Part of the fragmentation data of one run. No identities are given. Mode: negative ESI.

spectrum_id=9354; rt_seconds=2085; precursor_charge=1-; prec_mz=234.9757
- 59.0133 (100)
- 131.9728 (8)
- 175.9626 (6)
END

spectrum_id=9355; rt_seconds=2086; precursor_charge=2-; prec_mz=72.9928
- 51.2693 (1)
- 55.0288 (1)
- 55.3990 (1)
- 57.1197 (1)
- 58.3892 (1)
- 62.2623 (1)
- 63.1171 (1)
- 64.5982 (1)
- 72.9928 (100)
- 76.5065 (1)
END

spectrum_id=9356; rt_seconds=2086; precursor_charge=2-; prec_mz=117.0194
- 59.0133 (4)
- 73.0291 (100)
- 99.0088 (10)
- 117.0194 (28)
END

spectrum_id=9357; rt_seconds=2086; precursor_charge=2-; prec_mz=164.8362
- 56.3001 (1)
- 58.4276 (1)
- 72.8220 (1)
- 111.1971 (1)
- 112.2049 (1)
- 116.8841 (1)
- 121.0296 (1)
- 137.4964 (1)
- 164.8362 (100)
- 184.5740 (1)
END

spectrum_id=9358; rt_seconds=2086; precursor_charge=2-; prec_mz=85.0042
- 54.1173 (1)
- 56.2558 (2)
- 56.6191 (1)
- 57.9928 (9)
- 58.3337 (2)
- 61.6876 (1)
- 62.1459 (2)
- 74.2584 (2)
- 85.0042 (100)
- 94.5540 (1)
- 98.4009 (2)
- 98.9854 (2)
- 102.5468 (2)
- 104.1581 (2)
- 104.5422 (2)
END

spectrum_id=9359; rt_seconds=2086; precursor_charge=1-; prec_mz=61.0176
- 60.9881 (8)
- 60.9925 (4)
- 61.0176 (100)
END

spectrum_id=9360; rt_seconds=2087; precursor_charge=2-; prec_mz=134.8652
- 91.0552 (1)
- 98.9771 (1)
- 107.0502 (1)
- 114.6479 (1)
- 134.8655 (100)
END

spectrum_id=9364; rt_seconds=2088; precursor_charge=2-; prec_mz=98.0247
- 52.1105 (1)
- 53.7805 (1)
- 60.3767 (1)
- 63.6949 (1)
- 71.0133 (1)
- 72.3626 (1)
- 79.3476 (1)
- 91.6318 (1)
- 91.6342 (1)
- 91.9004 (1)
- 98.0247 (100)
- 101.0496 (1)
- 101.2024 (1)
- 112.3663 (1)
END

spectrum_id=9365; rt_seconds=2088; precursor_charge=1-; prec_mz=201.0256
- 59.0133 (100)
- 125.0972 (9)
- 157.0357 (9)
- 201.0258 (7)
END

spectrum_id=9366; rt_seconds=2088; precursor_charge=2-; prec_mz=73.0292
- 51.8667 (1)
- 53.0014 (1)
- 57.0821 (1)
- 59.5672 (1)
- 64.3382 (1)
- 65.9975 (1)
- 69.1441 (1)
- 73.0291 (100)
- 74.8140 (1)
- 75.8382 (1)
- 87.3255 (1)
END

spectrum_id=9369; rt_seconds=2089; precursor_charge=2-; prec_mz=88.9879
- 52.5101 (4)
- 56.6250 (4)
- 58.9036 (4)
- 59.0133 (100)
- 60.9926 (50)
- 61.0264 (4)
- 71.0134 (4)
- 73.9590 (4)
- 80.0650 (4)
- 87.0085 (5)
- 88.9879 (27)
- 91.0384 (4)
- 91.6337 (6)
- 92.2970 (4)
END

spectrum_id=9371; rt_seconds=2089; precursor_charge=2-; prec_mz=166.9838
- 91.6325 (3)
- 138.9525 (3)
- 148.9733 (78)
- 166.9839 (100)
- 184.9943 (3)
END

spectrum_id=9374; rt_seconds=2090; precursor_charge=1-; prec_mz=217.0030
- 59.0133 (100)
- 174.9926 (45)
- 217.0032 (8)
END

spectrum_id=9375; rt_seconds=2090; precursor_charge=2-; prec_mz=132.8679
- 71.0134 (23)
- 72.9927 (6)
- 89.0243 (3)
- 115.0037 (55)
- 132.8679 (100)
END

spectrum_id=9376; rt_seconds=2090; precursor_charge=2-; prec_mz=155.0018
- 50.4740 (56)
- 50.9192 (45)
- 51.2060 (54)
- 51.3435 (49)
- 59.0132 (69)
- 59.7235 (51)
- 64.5162 (59)
- 69.1141 (60)
- 72.9927 (74)
- 78.5250 (60)
- 84.0838 (61)
- 96.9696 (80)
- 106.8062 (61)
- 111.0451 (67)
- 113.0609 (68)
- 113.2319 (62)
- 125.1467 (64)
- 130.6358 (60)
- 132.1857 (70)
- 144.8390 (63)
- 172.9582 (100)
- 173.4842 (76)
END

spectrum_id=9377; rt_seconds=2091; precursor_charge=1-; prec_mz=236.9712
- 59.0133 (100)
- 133.9681 (9)
- 176.9712 (6)
- 177.9579 (6)
- 194.9818 (31)
END

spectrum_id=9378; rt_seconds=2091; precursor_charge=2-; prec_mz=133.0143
- 71.0134 (40)
- 72.9927 (11)
- 89.0244 (8)
- 115.0037 (100)
- 133.0143 (53)
END

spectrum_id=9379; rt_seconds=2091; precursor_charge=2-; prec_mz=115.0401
- 59.0132 (17)
- 71.0134 (12)
- 71.0498 (100)
- 73.0402 (4)
- 91.6325 (6)
- 97.0295 (17)
- 115.0401 (51)
END

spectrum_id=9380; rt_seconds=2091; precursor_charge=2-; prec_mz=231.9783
- 59.0133 (100)
- 187.9887 (7)
END

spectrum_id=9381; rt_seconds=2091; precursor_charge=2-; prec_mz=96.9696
- 78.9588 (100)
- 96.9696 (22)
END

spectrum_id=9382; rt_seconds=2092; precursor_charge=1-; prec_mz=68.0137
- 50.0030 (56)
- 68.0137 (100)
END

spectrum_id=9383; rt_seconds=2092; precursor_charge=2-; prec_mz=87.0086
- 50.4451 (11)
- 60.9018 (13)
- 65.2027 (13)
- 66.5697 (12)
- 73.3228 (12)
- 73.7139 (13)
- 74.7562 (12)
- 78.7155 (12)
- 84.8140 (13)
- 87.0086 (100)
- 89.2391 (16)
- 95.8803 (13)
END

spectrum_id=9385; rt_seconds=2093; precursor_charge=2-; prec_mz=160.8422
- 160.8422 (100)
- 160.8926 (2)
END

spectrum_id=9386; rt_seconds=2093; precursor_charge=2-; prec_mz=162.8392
- 119.0501 (1)
- 162.8392 (100)
END

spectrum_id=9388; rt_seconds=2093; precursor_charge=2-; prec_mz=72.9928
- 50.1937 (1)
- 53.8913 (1)
- 59.4550 (1)
- 71.3575 (1)
- 72.9927 (100)
END

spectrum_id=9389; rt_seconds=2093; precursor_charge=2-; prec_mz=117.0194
- 59.0133 (4)
- 73.0291 (100)
- 99.0088 (10)
- 117.0194 (28)
END

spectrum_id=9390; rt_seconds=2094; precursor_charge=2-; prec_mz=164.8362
- 50.0804 (1)
- 50.7748 (1)
- 51.0376 (1)
- 54.3690 (1)
- 55.6092 (1)
- 69.2300 (1)
- 78.6656 (1)
- 80.8970 (1)
- 93.0347 (1)
- 99.9342 (1)
- 106.4590 (1)
- 118.8991 (1)
- 121.0294 (1)
- 127.7270 (1)
- 128.0718 (1)
- 149.0095 (1)
- 160.9699 (1)
- 164.8362 (100)
END

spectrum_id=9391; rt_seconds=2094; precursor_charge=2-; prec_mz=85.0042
- 52.7688 (1)
- 55.6832 (1)
- 57.9929 (8)
- 65.2320 (1)
- 65.2596 (1)
- 67.2192 (1)
- 80.9454 (2)
- 85.0042 (100)
END

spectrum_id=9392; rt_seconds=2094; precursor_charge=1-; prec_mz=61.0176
- 60.9881 (7)
- 60.9926 (3)
- 61.0176 (100)
END

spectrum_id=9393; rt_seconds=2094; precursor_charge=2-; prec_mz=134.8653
- 134.8655 (100)
- 134.9756 (1)
- 135.0451 (4)
- 135.0504 (1)
END

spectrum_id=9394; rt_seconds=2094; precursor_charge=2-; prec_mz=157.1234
- 52.6225 (1)
- 59.0132 (9)
- 62.6926 (1)
- 66.2035 (1)
- 70.7145 (2)
- 72.4014 (1)
- 75.0084 (10)
- 79.7558 (2)
- 83.3046 (2)
- 96.3605 (1)
- 97.0659 (9)
- 97.0877 (2)
- 110.3371 (2)
- 113.0609 (2)
- 113.0973 (7)
- 114.5609 (2)
- 114.9887 (9)
- 139.0765 (9)
- 157.1235 (100)
- 172.2951 (2)
END

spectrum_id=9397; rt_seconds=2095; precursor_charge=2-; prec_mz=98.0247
- 53.2994 (1)
- 57.3586 (1)
- 62.5180 (1)
- 62.8724 (1)
- 70.0294 (1)
- 77.1730 (1)
- 86.8481 (1)
- 91.6339 (2)
- 92.6778 (1)
- 98.0247 (100)
- 99.8763 (1)
END

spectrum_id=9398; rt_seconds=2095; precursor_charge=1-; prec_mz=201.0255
- 59.0133 (100)
- 125.0972 (7)
- 157.0358 (8)
- 159.0151 (4)
- 201.0254 (8)
END

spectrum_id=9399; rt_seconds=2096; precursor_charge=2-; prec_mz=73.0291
- 55.5287 (1)
- 56.1398 (1)
- 59.0695 (1)
- 60.9509 (1)
- 66.9477 (1)
- 73.0291 (100)
- 74.7603 (1)
- 77.0104 (1)
- 78.5994 (1)
- 83.2172 (1)
- 84.9295 (1)
END

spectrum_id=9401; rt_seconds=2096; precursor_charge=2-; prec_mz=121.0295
- 50.7654 (1)
- 58.2714 (1)
- 62.5438 (1)
- 79.2691 (1)
- 83.4664 (1)
- 88.5393 (1)
- 91.6322 (1)
- 92.9850 (1)
- 93.0345 (5)
- 93.1055 (1)
- 97.1784 (1)
- 97.3846 (1)
- 99.3850 (1)
- 113.8510 (1)
- 121.0296 (100)
- 123.7333 (1)
- 124.6521 (1)
- 128.3616 (1)
- 134.1544 (1)
END

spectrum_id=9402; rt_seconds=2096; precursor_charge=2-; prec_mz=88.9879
- 53.0657 (4)
- 56.0960 (4)
- 59.0133 (100)
- 60.9926 (50)
- 71.2563 (5)
- 79.0835 (5)
- 86.4576 (5)
- 88.9879 (12)
- 91.6330 (8)
END

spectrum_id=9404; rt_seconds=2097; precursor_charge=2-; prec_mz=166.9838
- 132.8679 (3)
- 138.9523 (5)
- 148.9733 (76)
- 166.9838 (100)
- 184.9942 (3)
END

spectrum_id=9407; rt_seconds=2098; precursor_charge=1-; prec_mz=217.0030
- 59.0133 (100)
- 174.9927 (45)
- 217.0032 (9)
END

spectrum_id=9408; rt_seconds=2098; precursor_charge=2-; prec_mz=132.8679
- 59.0132 (2)
- 71.0135 (19)
- 72.9927 (6)
- 89.0242 (3)
- 115.0037 (50)
- 132.8680 (100)
END

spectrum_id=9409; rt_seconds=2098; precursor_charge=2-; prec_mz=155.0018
- 52.5517 (39)
- 68.9136 (50)
- 69.7880 (44)
- 72.9927 (51)
- 80.3751 (37)
- 81.9738 (46)
- 85.9877 (39)
- 94.7451 (34)
- 96.9695 (100)
- 102.6652 (40)
- 105.2612 (39)
- 106.8400 (39)
- 111.0817 (58)
- 113.4014 (39)
- 126.3245 (52)
- 137.0610 (40)
- 138.0903 (37)
- 138.1912 (43)
- 138.4160 (47)
- 140.7109 (38)
- 160.0307 (39)
- 172.9580 (78)
END

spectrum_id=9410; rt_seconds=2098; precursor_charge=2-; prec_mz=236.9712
- 59.0133 (100)
- 133.9683 (9)
- 176.9711 (6)
- 177.9583 (6)
- 194.9818 (36)
END

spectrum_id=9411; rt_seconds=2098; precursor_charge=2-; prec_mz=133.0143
- 71.0135 (42)
- 72.9928 (10)
- 75.0084 (3)
- 89.0243 (6)
- 115.0037 (100)
- 133.0143 (45)
END

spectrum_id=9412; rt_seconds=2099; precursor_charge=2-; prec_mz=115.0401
- 59.0133 (15)
- 71.0135 (17)
- 71.0498 (100)
- 97.0296 (11)
- 102.4385 (3)
- 115.0401 (56)
END

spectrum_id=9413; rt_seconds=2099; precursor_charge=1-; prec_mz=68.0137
- 50.0030 (63)
- 65.9980 (3)
- 68.0137 (100)
END

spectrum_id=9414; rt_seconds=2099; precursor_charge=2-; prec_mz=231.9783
- 59.0133 (100)
- 187.9888 (6)
END

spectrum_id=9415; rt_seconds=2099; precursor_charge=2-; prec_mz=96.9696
- 78.9588 (100)
- 96.9696 (21)
END

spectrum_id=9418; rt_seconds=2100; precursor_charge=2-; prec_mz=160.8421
- 160.8422 (100)
- 160.8927 (2)
END

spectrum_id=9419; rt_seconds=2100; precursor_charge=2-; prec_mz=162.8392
- 119.0502 (1)
- 162.8393 (100)
END

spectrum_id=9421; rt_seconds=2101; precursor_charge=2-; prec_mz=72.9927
- 55.8578 (1)
- 56.8878 (1)
- 59.9761 (1)
- 60.7891 (1)
- 63.5835 (1)
- 66.2208 (1)
- 70.8405 (1)
- 72.9927 (100)
- 76.0403 (1)
- 78.3428 (1)
- 78.9520 (1)
- 89.0258 (1)
END

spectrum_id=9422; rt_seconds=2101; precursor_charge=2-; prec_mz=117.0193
- 59.0133 (3)
- 73.0291 (100)
- 99.0088 (10)
- 117.0194 (26)
END

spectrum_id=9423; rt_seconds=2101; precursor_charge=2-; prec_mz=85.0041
- 57.9928 (9)
- 62.1213 (2)
- 64.9207 (1)
- 70.3767 (2)
- 71.3170 (2)
- 85.0041 (100)
- 88.9918 (2)
- 89.7974 (1)
- 93.3178 (2)
- 99.3089 (2)
- 99.4584 (2)
END

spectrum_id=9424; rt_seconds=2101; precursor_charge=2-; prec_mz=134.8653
- 91.0552 (1)
- 107.0502 (1)
- 134.8654 (100)
END

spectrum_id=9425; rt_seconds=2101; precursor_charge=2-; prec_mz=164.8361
- 55.2452 (1)
- 58.9868 (1)
- 59.3819 (1)
- 59.8567 (1)
- 62.0206 (1)
- 63.5374 (1)
- 67.5607 (1)
- 69.3630 (1)
- 78.4746 (1)
- 86.7729 (1)
- 93.0346 (1)
- 98.0037 (1)
- 98.5562 (1)
- 104.7387 (1)
- 121.0297 (1)
- 124.5058 (1)
- 142.3529 (1)
- 164.8362 (100)
- 168.5781 (1)
END

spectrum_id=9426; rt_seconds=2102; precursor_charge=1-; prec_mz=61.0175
- 60.9880 (7)
- 60.9925 (4)
- 61.0176 (100)
END

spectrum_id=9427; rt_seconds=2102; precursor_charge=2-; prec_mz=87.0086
- 56.9624 (11)
- 57.5488 (11)
- 59.5344 (13)
- 65.3359 (11)
- 68.8907 (12)
- 77.7729 (13)
- 78.6204 (12)
- 79.4548 (13)
- 80.3011 (15)
- 83.6346 (14)
- 87.0086 (100)
- 90.8932 (13)
- 95.5280 (13)
- 96.5344 (12)
END

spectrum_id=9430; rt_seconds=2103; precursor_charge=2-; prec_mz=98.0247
- 53.0570 (1)
- 54.3355 (1)
- 58.4537 (1)
- 66.7850 (1)
- 91.6320 (1)
- 91.6344 (1)
- 98.0247 (100)
- 111.0927 (1)
- 117.7571 (1)
END

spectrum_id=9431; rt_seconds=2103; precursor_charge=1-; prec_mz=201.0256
- 59.0133 (100)
- 125.0972 (8)
- 157.0357 (10)
- 201.0256 (8)
END

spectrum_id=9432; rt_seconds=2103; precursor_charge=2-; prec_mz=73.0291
- 51.1348 (1)
- 52.0316 (1)
- 61.7164 (1)
- 61.7844 (1)
- 73.0291 (100)
- 85.7767 (1)
- 87.3992 (1)
- 88.8467 (1)
- 89.3191 (1)
END

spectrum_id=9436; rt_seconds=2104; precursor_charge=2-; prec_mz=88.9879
- 53.4205 (4)
- 55.8073 (5)
- 56.7781 (4)
- 59.0133 (100)
- 60.9926 (56)
- 61.2480 (5)
- 69.6542 (6)
- 70.1590 (4)
- 88.9880 (10)
- 91.6330 (7)
- 93.8257 (5)
- 95.3671 (4)
- 99.2802 (5)
- 100.3574 (7)
- 104.2725 (5)
END

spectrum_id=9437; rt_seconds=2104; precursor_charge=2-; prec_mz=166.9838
- 138.9526 (5)
- 148.9733 (76)
- 166.9839 (100)
- 184.9943 (2)
END

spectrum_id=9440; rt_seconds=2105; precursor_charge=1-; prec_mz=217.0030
- 59.0133 (100)
- 174.9926 (44)
- 217.0031 (9)
END

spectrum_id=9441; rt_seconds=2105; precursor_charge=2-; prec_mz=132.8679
- 59.0132 (2)
- 71.0134 (21)
- 72.9927 (5)
- 75.0084 (2)
- 89.0243 (3)
- 115.0037 (55)
- 132.8680 (100)
END

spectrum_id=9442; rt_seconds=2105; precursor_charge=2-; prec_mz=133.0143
- 59.0133 (3)
- 71.0135 (48)
- 72.9928 (11)
- 89.0242 (8)
- 115.0037 (100)
- 133.0143 (43)
END

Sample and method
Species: Mus musculus
Mass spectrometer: Thermo Exactive Plus Orbitrap
Method: HILIC, negative mode
Treatment: cystine starvation plus LPS
Time: 9 h
Genotype: wild type
Material: bone marrow-derived macrophages
Run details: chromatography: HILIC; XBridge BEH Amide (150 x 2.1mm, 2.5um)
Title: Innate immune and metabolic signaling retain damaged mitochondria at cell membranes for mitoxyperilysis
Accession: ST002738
